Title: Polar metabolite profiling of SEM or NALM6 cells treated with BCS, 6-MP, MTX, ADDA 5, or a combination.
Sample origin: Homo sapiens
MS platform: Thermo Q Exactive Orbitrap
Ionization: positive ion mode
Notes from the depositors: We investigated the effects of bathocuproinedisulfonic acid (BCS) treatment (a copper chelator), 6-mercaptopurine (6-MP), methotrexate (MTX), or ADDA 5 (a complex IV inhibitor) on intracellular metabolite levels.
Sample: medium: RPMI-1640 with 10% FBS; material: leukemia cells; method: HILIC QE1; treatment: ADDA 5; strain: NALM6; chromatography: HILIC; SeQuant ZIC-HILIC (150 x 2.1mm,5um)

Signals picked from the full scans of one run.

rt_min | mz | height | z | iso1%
8.07 | 201.050 | 6.5e5 | - | -
8.07 | 389.011 | 5.4e5 | - | -
8.07 | 375.051 | 4.7e5 | - | -
8.07 | 476.070 | 4.7e5 | - | -
8.07 | 391.047 | 4.6e5 | - | -
8.07 | 146.044 | 4.4e5 | - | -
8.07 | 350.071 | 3.8e5 | - | -
8.07 | 306.081 | 3.8e5 | - | -
8.07 | 375.040 | 3.3e5 | - | -
8.07 | 437.092 | 3.3e5 | - | -
8.07 | 377.069 | 3.0e5 | - | -
8.07 | 183.040 | 2.9e5 | - | -
8.07 | 85.028 | 2.9e5 | - | -
8.07 | 277.102 | 2.8e5 | - | -
8.07 | 266.087 | 2.7e5 | - | -
8.07 | 372.113 | 2.6e5 | - | -
8.07 | 274.091 | 2.5e5 | - | -
8.07 | 147.064 | 2.5e5 | - | -
8.07 | 130.010 | 2.3e5 | - | -
8.07 | 113.023 | 2.2e5 | - | -
8.07 | 523.047 | 2.1e5 | - | -
8.07 | 163.071 | 2.1e5 | - | -
8.07 | 456.059 | 2.1e5 | - | -
8.07 | 231.061 | 2.0e5 | - | -
8.07 | 389.032 | 2.0e5 | - | -
8.07 | 257.076 | 1.8e5 | - | -
8.07 | 304.065 | 1.8e5 | - | -
8.07 | 271.044 | 1.7e5 | - | -
8.07 | 338.071 | 1.7e5 | - | -
8.07 | 168.011 | 1.6e5 | - | -
8.07 | 166.050 | 1.5e5 | - | -
8.07 | 460.075 | 1.5e5 | - | -
8.07 | 378.102 | 1.5e5 | - | -
8.07 | 251.185 | 1.5e5 | - | -
8.07 | 412.088 | 1.5e5 | - | -
8.07 | 122.071 | 1.4e5 | - | -
8.07 | 478.085 | 1.4e5 | - | -
8.07 | 228.232 | 1.3e5 | - | -
8.07 | 130.040 | 1.3e5 | - | -
8.07 | 410.073 | 1.2e5 | - | -
8.07 | 196.060 | 1.2e5 | - | -
8.07 | 229.081 | 1.2e5 | - | -
8.07 | 326.107 | 1.2e5 | - | -
8.07 | 350.157 | 1.2e5 | - | -
8.07 | 168.065 | 1.1e5 | - | -
8.07 | 384.089 | 1.1e5 | - | -
8.10 | 210.060 | 3.5e5 | - | -
8.10 | 324.092 | 2.3e5 | - | -
8.10 | 416.066 | 2.0e5 | - | -
8.10 | 130.090 | 1.7e5 | - | -
8.10 | 399.033 | 1.5e5 | - | -
8.10 | 130.058 | 1.5e5 | - | -
8.13 | 146.980 | 5.4e5 | - | -
8.13 | 128.034 | 5.1e5 | - | -
8.13 | 626.978 | 4.7e5 | - | -
8.13 | 147.084 | 4.5e5 | - | -
8.13 | 377.087 | 3.1e5 | - | -
8.13 | 473.119 | 3.1e5 | - | -
8.13 | 308.097 | 3.0e5 | - | -
8.13 | 276.998 | 2.4e5 | - | -
8.13 | 319.063 | 2.4e5 | - | -
8.13 | 274.055 | 2.3e5 | - | -
8.13 | 204.086 | 2.2e5 | - | -
8.13 | 205.081 | 2.0e5 | - | -
8.13 | 281.061 | 1.9e5 | - | -
8.13 | 219.069 | 1.8e5 | - | -
8.13 | 362.107 | 1.7e5 | - | -
8.13 | 214.032 | 1.7e5 | - | -
8.13 | 486.071 | 1.6e5 | - | -
8.13 | 377.029 | 1.6e5 | - | -
8.13 | 342.102 | 1.5e5 | - | -
8.13 | 261.107 | 1.4e5 | - | -
8.13 | 246.060 | 1.4e5 | - | -
8.13 | 80.049 | 1.2e5 | - | -
8.13 | 159.076 | 1.1e5 | - | -
8.13 | 298.112 | 9.8e4 | - | -
8.13 | 213.087 | 9.7e4 | - | -
8.13 | 112.087 | 9.1e4 | - | -
8.15 | 166.071 | 6.4e5 | - | -
8.15 | 382.042 | 6.3e5 | - | -
8.15 | 230.065 | 5.6e5 | - | -
8.15 | 399.012 | 4.1e5 | - | -
8.15 | 248.076 | 3.7e5 | - | -
8.15 | 365.105 | 3.5e5 | - | -
8.15 | 147.028 | 3.4e5 | - | -
8.15 | 209.076 | 3.3e5 | - | -
8.15 | 337.030 | 3.2e5 | - | -
8.15 | 293.097 | 3.0e5 | - | -
8.15 | 199.021 | 3.0e5 | - | -
8.15 | 334.076 | 2.8e5 | - | -
8.15 | 374.040 | 2.7e5 | - | -
8.15 | 236.076 | 2.6e5 | - | -
8.15 | 147.125 | 2.2e5 | - | -
8.15 | 435.019 | 2.2e5 | - | -
8.15 | 288.070 | 2.1e5 | - | -
8.15 | 301.113 | 2.1e5 | - | -
8.15 | 433.094 | 1.9e5 | - | -
8.15 | 344.097 | 1.8e5 | - | -
8.15 | 208.081 | 1.8e5 | - | -
8.15 | 259.092 | 1.6e5 | - | -
